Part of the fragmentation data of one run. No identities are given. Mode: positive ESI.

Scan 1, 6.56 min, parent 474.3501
mz = [117.091, 118.094, 127.147, 154.000, 175.132, 183.120, 190.956, 204.154, 204.968, 212.948, 233.175, 279.233, 292.229, 334.154, 349.272, 363.167, 390.700, 407.280, 419.232, 427.300, 471.283, 474.345]
i = [85.2, 14.0, 9.5, 10.3, 100.0, 8.6, 11.1, 9.1, 11.1, 9.1, 69.5, 8.2, 8.6, 9.1, 9.5, 27.6, 14.4, 9.5, 28.8, 9.9, 13.2, 64.6]

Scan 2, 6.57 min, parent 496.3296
mz = [89.061, 101.095, 102.131, 114.075, 117.089, 163.149, 199.129, 221.103, 233.183, 243.288, 244.172, 249.187, 258.245, 269.204, 331.220, 336.237, 354.150, 375.245, 429.201, 493.288, 494.568, 496.333]
i = [15.3, 5.1, 10.0, 7.5, 11.5, 8.2, 7.3, 5.3, 7.8, 5.5, 13.7, 7.3, 5.8, 7.5, 6.7, 5.1, 6.2, 6.4, 6.9, 8.6, 11.3, 100.0]

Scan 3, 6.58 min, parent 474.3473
mz = [87.047, 108.083, 117.092, 127.151, 146.115, 175.132, 195.155, 204.154, 207.125, 233.174, 235.185, 235.969, 247.153, 251.044, 291.217, 308.106, 310.232, 349.256, 352.291, 363.172, 419.247, 474.347]
i = [5.7, 5.5, 100.0, 5.7, 17.8, 41.8, 6.0, 14.7, 8.6, 22.9, 6.0, 8.6, 5.5, 8.0, 7.7, 6.2, 5.5, 7.4, 5.7, 7.0, 9.1, 95.4]

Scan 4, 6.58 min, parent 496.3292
mz = [89.057, 99.077, 133.088, 159.114, 175.147, 199.091, 203.125, 215.148, 222.129, 244.168, 253.015, 257.150, 317.266, 372.251, 375.241, 395.733, 436.274, 461.232, 493.319, 494.315, 494.572, 496.329]
i = [5.3, 5.5, 11.7, 5.3, 8.8, 6.3, 5.1, 8.8, 5.3, 10.0, 5.7, 6.1, 7.4, 5.1, 6.5, 5.3, 6.5, 6.1, 7.8, 6.8, 18.2, 100.0]

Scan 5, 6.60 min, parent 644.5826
mz = [121.015, 123.117, 133.099, 134.068, 137.007, 139.007, 149.129, 153.004, 155.020, 171.013, 172.016, 201.156, 342.299, 379.248, 391.308, 392.321, 405.332, 407.292, 527.652, 641.563, 642.476, 644.588]
i = [23.5, 25.3, 22.2, 16.7, 48.9, 26.2, 19.5, 43.4, 24.4, 100.0, 23.1, 14.9, 20.8, 15.8, 76.0, 38.0, 14.5, 29.0, 17.6, 22.2, 15.4, 93.7]

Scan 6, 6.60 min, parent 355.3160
mz = [75.026, 77.005, 79.021, 93.037, 95.016, 99.063, 107.050, 111.060, 113.081, 117.074, 131.091, 147.083, 161.103, 251.272, 313.294, 314.296, 315.281, 331.304, 332.306, 333.306, 349.311, 355.315]
i = [6.4, 15.6, 6.7, 8.9, 14.7, 12.4, 5.4, 5.0, 6.1, 13.1, 28.5, 9.8, 5.9, 4.2, 36.1, 6.1, 4.9, 100.0, 24.5, 4.4, 5.1, 16.3]

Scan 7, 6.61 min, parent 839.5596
mz = [135.119, 139.079, 207.950, 242.281, 305.216, 381.237, 443.254, 470.325, 471.240, 501.359, 579.323, 621.349, 660.379, 721.450, 777.468, 779.415, 795.025, 821.764, 837.408, 837.456, 837.524, 839.567]
i = [7.8, 10.2, 9.6, 19.9, 8.1, 8.1, 8.1, 9.6, 8.4, 8.4, 9.3, 8.4, 8.1, 14.3, 9.0, 24.5, 11.2, 18.0, 14.3, 12.1, 17.7, 100.0]

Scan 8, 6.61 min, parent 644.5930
mz = [89.062, 133.086, 153.002, 154.003, 154.961, 155.015, 171.016, 190.071, 222.145, 223.140, 231.004, 249.132, 337.215, 340.275, 391.304, 407.299, 509.354, 530.224, 623.354, 641.476, 641.568, 644.593]
i = [22.6, 23.7, 69.5, 28.2, 21.5, 18.1, 71.2, 17.5, 19.8, 17.5, 23.2, 18.6, 19.2, 22.0, 46.3, 29.9, 18.1, 22.0, 18.6, 21.5, 41.2, 100.0]

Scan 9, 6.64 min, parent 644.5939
mz = [95.085, 121.013, 133.055, 133.084, 137.010, 153.003, 155.017, 165.135, 171.014, 172.011, 173.013, 183.104, 242.282, 327.276, 367.695, 369.204, 391.310, 392.301, 407.303, 450.282, 642.432, 644.591]
i = [12.7, 35.5, 12.7, 19.3, 43.7, 34.4, 31.7, 16.2, 63.7, 13.5, 14.3, 22.4, 15.8, 15.8, 17.8, 13.5, 30.5, 20.5, 26.3, 15.8, 35.1, 100.0]

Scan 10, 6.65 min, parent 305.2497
mz = [91.053, 123.114, 127.110, 131.082, 144.988, 149.133, 155.020, 165.095, 171.016, 199.162, 212.240, 288.277]
i = [59.5, 81.1, 64.9, 48.7, 43.2, 59.5, 100.0, 75.7, 62.2, 51.3, 78.4, 48.7]

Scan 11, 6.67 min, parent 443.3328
mz = [91.055, 111.045, 135.119, 142.937, 159.079, 160.958, 173.019, 177.114, 210.227, 231.210, 265.073, 273.993, 315.161, 319.229, 319.267, 327.280, 353.275, 401.146, 425.327, 441.325, 441.370, 443.334]
i = [6.0, 8.3, 6.2, 11.5, 5.1, 6.0, 6.2, 5.1, 5.8, 6.0, 6.2, 5.3, 5.6, 7.5, 6.2, 10.5, 6.2, 6.2, 5.1, 5.6, 7.5, 100.0]

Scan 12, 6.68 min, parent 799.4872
mz = [118.089, 167.084, 187.149, 227.049, 325.729, 390.201, 437.205, 615.346, 641.411, 708.433, 736.385, 795.213, 795.451, 795.496, 795.545, 796.459, 796.546, 796.857, 797.371, 797.424, 797.507, 799.478]
i = [7.8, 8.1, 11.1, 8.8, 9.5, 8.5, 10.4, 8.3, 11.6, 9.7, 9.2, 8.3, 28.4, 16.8, 25.4, 14.7, 33.2, 8.3, 9.5, 11.1, 17.3, 100.0]

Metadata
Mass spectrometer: maXis
Study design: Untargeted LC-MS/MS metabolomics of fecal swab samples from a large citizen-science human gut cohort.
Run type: blank
Project: AmericanGut3K dataset
